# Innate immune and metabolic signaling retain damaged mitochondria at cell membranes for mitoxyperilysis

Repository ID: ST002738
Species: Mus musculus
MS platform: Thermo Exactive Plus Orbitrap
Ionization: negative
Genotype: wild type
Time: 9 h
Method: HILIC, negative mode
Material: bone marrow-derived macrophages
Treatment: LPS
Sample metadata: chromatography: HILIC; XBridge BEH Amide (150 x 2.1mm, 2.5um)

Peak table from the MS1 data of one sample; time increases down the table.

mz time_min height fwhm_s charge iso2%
526.1647 10.18 1.2e6 14 1 5
89.0243 10.18 1.1e6 17 - -
122.0612 10.18 1.7e5 44 - -
688.4952 10.18 1.6e5 10 1 -
225.7959 10.18 1.2e5 57 - -
712.4719 10.18 1.0e5 7 - -
169.0870 10.18 8.2e4 123 - -
108.9019 10.18 5.3e4 56 - -
199.8051 10.18 4.6e4 24 - -
357.0715 10.22 7.6e5 17 1 40
506.2884 10.22 1.6e5 12 - -
528.2725 10.22 1.6e5 12 - -
171.1027 10.22 1.1e5 137 - -
649.3003 10.22 8.4e4 22 1 -
215.9990 10.22 7.3e4 36 - -
72.9428 10.22 5.4e4 14 - -
384.0904 10.22 4.7e4 12 - -
166.0510 10.26 1.1e6 46 1 -
96.9221 10.26 7.5e5 51 - -
138.0561 10.26 6.0e5 39 - -
739.5547 10.26 4.7e5 10 1 32
151.0594 10.26 3.1e5 48 - -
97.0295 10.26 1.5e5 19 - -
763.6011 10.26 1.0e5 10 - -
229.1344 10.26 8.5e4 44 - -
345.0858 10.26 8.3e4 26 - -
819.6186 10.26 7.9e4 12 1 -
338.1263 10.26 7.7e4 14 - -
335.1611 10.26 6.4e4 17 - -
483.3182 10.26 5.9e4 10 - -
314.1032 10.26 5.5e4 12 - -
350.0802 10.26 5.1e4 10 - -
524.2777 10.26 4.8e4 10 - -
307.1121 10.30 1.2e6 19 1 3
343.0887 10.30 2.6e5 14 - -
424.1547 10.30 1.7e5 14 - -
460.1314 10.30 5.3e4 14 - -
765.5724 10.34 3.1e5 15 1 28
289.1226 10.34 1.1e5 14 - -
480.2729 10.34 9.4e4 10 - -
175.0974 10.34 8.1e4 17 - -
789.6166 10.34 6.8e4 12 - -
480.3092 10.34 5.7e4 10 - -
93.0345 10.34 5.3e4 80 - -
276.0045 10.34 5.1e4 70 - -
572.3130 10.34 4.6e4 10 - -
127.0167 10.34 4.2e4 34 - -
795.4990 10.38 3.9e5 17 1 68
831.5898 10.38 1.9e5 15 1 -
751.5565 10.38 1.4e5 15 1 -
764.5604 10.38 6.7e4 15 - -
478.2573 10.38 5.5e4 10 - -
855.4555 10.38 5.5e4 12 - -
853.4592 10.38 4.9e4 19 - -
687.5446 10.42 7.6e5 15 1 -
735.5235 10.42 3.3e5 15 1 -
445.2126 10.42 2.0e5 15 - -
759.5696 10.42 9.3e4 12 - -
478.2936 10.42 8.4e4 12 - -
390.1705 10.42 6.9e4 17 - -
146.0248 10.42 6.5e4 121 - -
481.1890 10.42 5.0e4 12 - -
125.9003 10.46 5.3e5 39 - -
424.1039 10.46 1.5e5 15 - -
143.1077 10.46 1.2e5 139 - -
747.5675 10.46 1.1e5 15 1 -
348.1565 10.46 7.2e4 15 - -
460.0805 10.46 5.1e4 19 - -
231.0806 10.46 4.1e4 15 - -
723.5237 10.51 4.2e5 12 1 35
374.1755 10.51 3.2e5 12 1 -
410.1522 10.51 2.7e5 12 1 32
733.5526 10.51 2.1e5 12 1 -
323.1070 10.51 1.2e5 31 - -
206.0821 10.51 9.0e4 19 - -
709.5083 10.55 9.1e5 12 1 27
448.3068 10.55 7.3e5 12 1 -
166.0180 10.55 3.2e5 43 - -
251.0923 10.55 2.1e5 15 - -
452.2781 10.55 1.1e5 10 - -
484.2836 10.55 8.9e4 10 - -
659.5131 10.55 8.4e4 15 - -
261.0912 10.59 5.8e5 10 1 -
255.2327 10.59 3.5e5 144 1 -
227.0673 10.59 2.1e5 39 1 -
172.0980 10.59 1.2e5 12 - -
329.1904 10.59 1.2e5 22 - -
111.0200 10.59 9.3e4 15 - -
170.0709 10.59 6.1e4 48 - -
141.0170 10.63 5.5e5 92 - -
542.3373 10.63 6.4e4 10 - -
219.0872 10.63 4.3e4 24 - -
810.5323 10.67 1.2e6 15 1 -
162.8425 10.67 3.7e5 17 - -
806.5012 10.67 2.4e5 15 - -
492.3457 10.67 2.0e5 15 1 -
893.5589 10.67 1.2e5 10 1 -
832.5164 10.67 1.0e5 15 - -
406.1985 10.67 9.6e4 15 - -
229.0286 10.67 9.3e4 12 - -
297.0663 10.67 7.7e4 15 - -
442.1750 10.67 6.3e4 12 - -
462.2567 10.67 6.1e4 22 - -
196.0285 10.67 5.1e4 80 - -
208.9345 10.67 5.0e4 10 - -
194.9057 10.67 4.6e4 15 - -
127.0767 10.67 4.4e4 29 - -
169.0638 10.67 4.3e4 39 - -
249.0628 10.71 9.4e5 41 1 -
812.5484 10.71 8.4e5 27 1 15
166.0180 10.71 4.3e5 12 - -
869.5597 10.71 4.1e5 12 1 -
238.0309 10.71 3.6e5 70 1 34
449.2040 10.71 2.4e5 10 1 -
895.5750 10.71 2.0e5 10 - -
871.5753 10.71 2.0e5 12 1 -
867.5438 10.71 1.8e5 12 1 -
782.5011 10.71 1.8e5 12 1 -
847.6513 10.71 1.6e5 15 1 -
101.0608 10.71 1.6e5 123 - -
897.5920 10.71 1.2e5 10 1 -
838.5650 10.71 1.2e5 15 1 -
463.2651 10.71 8.9e4 22 2 -
819.6187 10.71 6.4e4 12 1 -
449.2493 10.71 6.3e4 27 2 -
227.0130 10.71 5.6e4 10 - -
821.6340 10.71 5.3e4 68 1 -
485.1807 10.71 5.2e4 10 - -
871.6953 10.71 4.3e4 10 - -
242.1033 10.71 4.2e4 46 - -
784.5171 10.75 3.5e5 24 1 -
449.1734 10.75 2.5e5 12 - -
74.0244 10.75 1.6e5 12 - -
843.5443 10.75 1.3e5 12 1 -
228.0433 10.75 1.2e5 10 - -
274.0074 10.75 8.3e4 70 - -
265.0746 10.75 7.3e4 112 - -
227.2016 10.75 7.0e4 68 - -
800.5482 10.75 4.8e4 46 - -
899.5688 10.75 4.6e4 12 - -
144.0667 10.75 4.4e4 34 - -
871.5389 10.79 3.9e5 12 1 -
881.5226 10.79 3.6e5 10 1 -
578.3023 10.79 2.2e5 10 1 34
514.3066 10.79 1.9e5 10 - -
215.0514 10.79 1.6e5 108 - -
766.5752 10.79 9.2e4 15 - -
772.5170 10.79 9.0e4 27 1 -
845.5601 10.79 7.8e4 12 - -
798.5320 10.79 5.8e4 29 - -
758.5017 10.83 7.0e5 27 1 -
687.5451 10.83 4.0e5 15 1 -
873.5546 10.83 2.1e5 19 1 -
855.5072 10.83 1.3e5 10 1 -
735.5232 10.83 1.2e5 15 - -
233.0276 10.83 1.2e5 114 - -
730.4688 10.83 4.5e4 29 - -
158.0823 10.87 5.4e5 19 - -
450.2989 10.87 3.6e5 12 - -
847.5749 10.87 1.8e5 17 1 -
723.5236 10.87 1.7e5 12 - -
520.2572 10.87 1.1e5 10 - -
147.0663 10.87 1.1e5 85 - -
293.1142 10.87 9.1e4 19 - -
119.0169 10.87 4.6e4 99 - -
294.1789 10.87 4.2e4 44 - -
136.8631 10.91 1.2e6 29 - -
732.4843 10.91 1.2e6 24 1 -
176.0388 10.91 8.7e5 15 1 -
252.0876 10.91 4.6e5 12 - -
774.5327 10.91 3.8e5 44 - -
889.5805 10.91 3.6e5 24 1 14
341.1969 10.91 3.3e5 166 - -
709.5081 10.91 2.9e5 10 1 -
554.3027 10.91 2.5e5 17 - -
524.2778 10.91 2.4e5 10 - -
746.4998 10.91 2.1e5 29 1 -
875.5697 10.91 2.0e5 17 1 -
233.1545 10.91 1.8e5 199 1 -
526.2934 10.91 1.5e5 12 - -
460.2832 10.91 1.4e5 10 - -
129.0556 10.91 1.4e5 142 - -
602.3019 10.91 1.3e5 15 - -
831.5061 10.91 1.2e5 12 - -
98.0611 10.91 1.2e5 15 - -
819.5420 10.91 8.1e4 10 - -
502.2936 10.91 7.6e4 17 - -
185.0819 10.91 7.6e4 54 - -
185.1547 10.91 5.9e4 121 - -
241.0304 10.91 5.5e4 104 - -
578.3467 10.91 4.9e4 15 - -
485.0685 10.91 4.8e4 61 - -
199.1340 10.91 4.7e4 78 - -
205.1598 10.91 4.2e4 119 - -
582.3782 10.95 1.2e6 10 1 -
734.5008 10.95 5.7e5 36 1 12
500.2779 10.95 5.4e5 10 1 -
847.5391 10.95 3.8e5 12 1 -
597.3049 10.95 2.7e5 12 1 -
508.3401 10.95 2.6e5 10 - -
157.1234 10.95 2.6e5 173 - -
821.5578 10.95 2.5e5 15 1 -
494.2416 10.95 2.1e5 10 - -
75.0084 10.95 1.8e5 19 - -
815.5677 10.95 7.8e4 44 - -
802.5638 10.95 7.4e4 46 1 -
416.1287 10.95 6.5e4 12 - -
314.1721 10.95 6.3e4 12 - -
704.4534 10.95 6.2e4 27 1 -
804.5428 10.95 6.1e4 17 - -
199.1704 10.95 5.7e4 111 - -
215.1288 10.95 4.9e4 82 - -
171.8317 10.95 4.8e4 46 - -
746.5359 10.95 4.7e4 29 - -
580.3625 10.99 4.5e5 10 1 -
849.5551 10.99 4.4e5 15 1 -
706.4691 10.99 3.6e5 22 1 -
821.5220 10.99 2.2e5 12 1 29
434.2677 10.99 1.9e5 10 - -
805.4903 10.99 1.8e5 12 - -
506.3246 10.99 1.6e5 12 - -
171.1390 10.99 1.1e5 130 - -
614.2780 10.99 1.1e5 10 - -
281.2484 10.99 1.0e5 68 - -
171.0664 10.99 6.8e4 58 - -
104.0435 10.99 6.0e4 24 - -
807.5061 11.03 1.1e6 15 1 -
544.3169 11.03 3.8e5 10 - -
422.2677 11.03 1.7e5 10 - -
571.2893 11.03 1.3e5 15 - -
115.0765 11.03 7.8e4 123 - -
720.4848 11.03 7.8e4 22 - -
176.0718 11.03 6.9e4 29 - -
284.2673 11.03 6.0e4 80 - -
152.9959 11.03 4.5e4 56 - -
899.5333 11.03 4.4e4 12 - -
124.9914 11.03 4.2e4 22 - -
542.3377 11.07 4.8e5 10 - -
809.5216 11.07 3.9e5 14 - -
134.0612 11.07 3.6e5 24 - -
588.2609 11.07 3.1e5 10 - -
590.2576 11.07 1.7e5 12 - -
291.1018 11.07 1.5e5 17 - -
275.1035 11.07 1.3e5 32 - -
159.0663 11.07 1.1e5 99 - -
542.3015 11.07 1.0e5 12 - -
779.4751 11.07 7.1e4 10 - -
748.5184 11.07 7.0e4 34 - -
214.0275 11.07 4.8e4 22 - -
166.8351 11.11 3.7e5 44 - -
309.0914 11.11 3.1e5 24 1 -
164.8380 11.11 2.7e5 56 - -
538.2675 11.11 2.7e5 10 - -
762.5331 11.11 2.3e5 60 1 21
408.2521 11.11 2.2e5 10 - -
775.5361 11.11 1.8e5 44 - -
316.0818 11.11 1.8e5 19 - -
896.5911 11.11 1.5e5 7 1 -
279.1114 11.11 1.3e5 12 - -
492.3455 11.11 1.2e5 12 - -
112.0153 11.11 1.1e5 14 - -
135.0451 11.11 8.1e4 32 - -
409.2360 11.11 7.4e4 82 - -
451.2659 11.11 6.9e4 19 - -
404.1862 11.11 6.6e4 15 - -
163.0401 11.11 6.2e4 36 - -
300.0674 11.11 6.2e4 126 - -
318.0788 11.11 5.5e4 17 - -
165.0783 11.11 5.0e4 19 - -
260.1324 11.11 4.6e4 29 - -
243.1235 11.11 4.4e4 78 - -
122.9758 11.15 9.1e5 86 - -
516.3221 11.15 8.2e5 7 - -
528.2857 11.15 7.7e5 19 1 -
283.2640 11.15 2.8e5 161 - -
516.2858 11.15 2.3e5 10 - -
70.9457 11.15 2.1e5 68 - -
292.1223 11.15 1.3e5 41 - -
194.0457 11.15 1.3e5 15 - -
360.1599 11.15 1.2e5 14 - -
552.3299 11.15 1.2e5 22 - -
259.1296 11.15 1.2e5 15 - -
536.2519 11.15 1.1e5 14 - -
287.0551 11.15 8.6e4 19 - -
177.0227 11.15 8.4e4 51 - -
277.1193 11.15 8.2e4 15 - -
396.1365 11.15 8.1e4 10 - -
161.0820 11.15 7.0e4 32 - -
289.0869 11.15 6.6e4 109 - -
293.0545 11.15 6.5e4 24 - -
127.0764 11.15 5.2e4 78 - -
193.0999 11.15 4.8e4 61 - -
215.0330 11.15 4.6e4 63 - -
466.2938 11.19 3.4e5 10 - -
476.2779 11.19 2.1e5 22 - -
466.3302 11.19 2.1e5 10 - -
394.1441 11.19 2.0e5 12 - -
430.1210 11.19 1.5e5 10 - -
514.3067 11.19 6.8e4 10 - -
353.1176 11.23 2.2e5 19 1 -
526.3145 11.23 1.1e5 12 - -
222.0770 11.23 7.0e4 15 - -
483.3184 11.23 7.0e4 12 - -
119.9469 11.23 5.7e4 41 - -
464.2783 11.23 5.4e4 15 - -
432.1179 11.23 5.4e4 10 - -
502.2702 11.27 7.0e5 10 1 32
220.0648 11.27 4.8e5 17 1 -
582.3782 11.27 2.2e5 10 - -
450.2989 11.27 1.9e5 10 - -
568.2687 11.27 1.7e5 22 - -
251.0784 11.27 1.5e5 24 - -
465.1812 11.27 1.4e5 10 - -
570.2845 11.27 9.8e4 12 - -
501.1577 11.27 8.3e4 10 - -
201.0549 11.27 8.1e4 19 - -
210.0441 11.27 8.1e4 22 - -
389.0945 11.27 7.3e4 17 - -
450.2626 11.31 3.2e5 19 - -
438.2990 11.31 2.2e5 7 - -
500.2779 11.31 2.0e5 10 - -
625.3379 11.31 1.8e5 10 1 -
246.1167 11.31 7.3e4 37 - -
546.2830 11.31 6.9e4 17 - -
544.2676 11.31 6.9e4 17 - -
128.9994 11.31 4.6e4 49 - -
271.0408 11.31 4.4e4 46 - -
522.2832 11.36 8.5e5 32 1 -
61.0176 11.36 7.7e5 132 - -
623.3226 11.36 4.1e5 12 1 -
643.2903 11.36 3.1e5 10 1 -
645.3062 11.36 2.3e5 10 - -
484.2833 11.36 1.1e5 12 - -
544.3167 11.36 9.9e4 7 - -
149.0608 11.36 8.5e4 140 - -
314.1034 11.36 6.3e4 17 - -
295.0757 11.36 6.3e4 37 - -
261.0548 11.36 5.5e4 15 - -
213.0172 11.36 5.2e4 39 - -
145.0619 11.36 4.3e4 60 - -
838.5628 11.36 4.2e4 17 - -
448.3068 11.40 9.7e5 12 1 -
554.3470 11.40 5.5e5 10 1 -
281.0890 11.40 4.2e5 27 1 -
542.3376 11.40 1.7e5 10 - -
424.2470 11.40 1.4e5 15 - -
520.2676 11.40 1.1e5 24 1 -
234.0632 11.40 1.0e5 27 - -
461.2075 11.40 1.0e5 10 - -
257.0432 11.40 9.1e4 37 - -
439.2086 11.40 6.4e4 10 - -
405.2244 11.40 5.8e4 12 - -
350.0802 11.40 5.7e4 15 - -
417.1812 11.40 5.7e4 10 - -
241.1193 11.44 6.1e5 12 1 -
148.0438 11.44 1.4e5 12 - -
142.0510 11.44 1.4e5 15 - -
208.0615 11.44 7.1e4 17 - -
238.0754 11.48 3.4e5 17 - -
516.3219 11.48 2.6e5 10 - -
286.0711 11.48 2.3e5 24 - -
334.2517 11.48 1.6e5 12 - -
445.2125 11.48 1.1e5 17 - -
200.0387 11.48 9.0e4 54 - -
288.0681 11.48 7.0e4 24 - -
617.2745 11.48 6.1e4 10 - -
750.3543 11.48 5.6e4 10 - -
162.8394 11.52 9.0e5 32 - -
94.9808 11.52 5.6e5 51 - -
595.2892 11.52 3.9e5 15 1 -
190.0371 11.52 3.0e5 60 - -
392.1827 11.52 2.6e5 12 1 -
494.2520 11.52 2.1e5 24 1 -
466.2937 11.52 1.3e5 10 - -
649.3004 11.52 6.0e4 12 - -
428.1592 11.52 4.9e4 10 - -
265.0374 11.52 4.6e4 37 - -
300.9679 11.52 4.3e4 29 - -
222.9907 11.52 4.2e4 34 - -
275.9814 11.56 4.3e4 37 - -
625.3376 11.60 1.7e5 15 - -
325.1292 11.60 7.0e4 10 - -
569.2734 11.64 2.2e5 12 - -
276.9777 11.64 1.8e5 39 - -
198.9543 11.64 1.4e5 48 - -
317.0657 11.64 1.1e5 27 - -
330.9189 11.64 8.6e4 22 - -
348.1564 11.64 8.3e4 12 - -
312.9081 11.64 7.4e4 27 - -
510.2830 11.64 7.4e4 15 - -
278.9747 11.64 7.4e4 37 - -
258.9209 11.64 7.3e4 20 - -
194.9058 11.64 6.7e4 49 - -
613.3381 11.64 6.5e4 10 - -
510.3194 11.64 5.6e4 22 - -
252.9413 11.64 5.5e4 34 - -
378.1492 11.64 5.3e4 10 - -
373.1017 11.64 5.2e4 70 - -
816.5797 11.64 4.6e4 54 - -
137.9867 11.64 4.3e4 56 - -
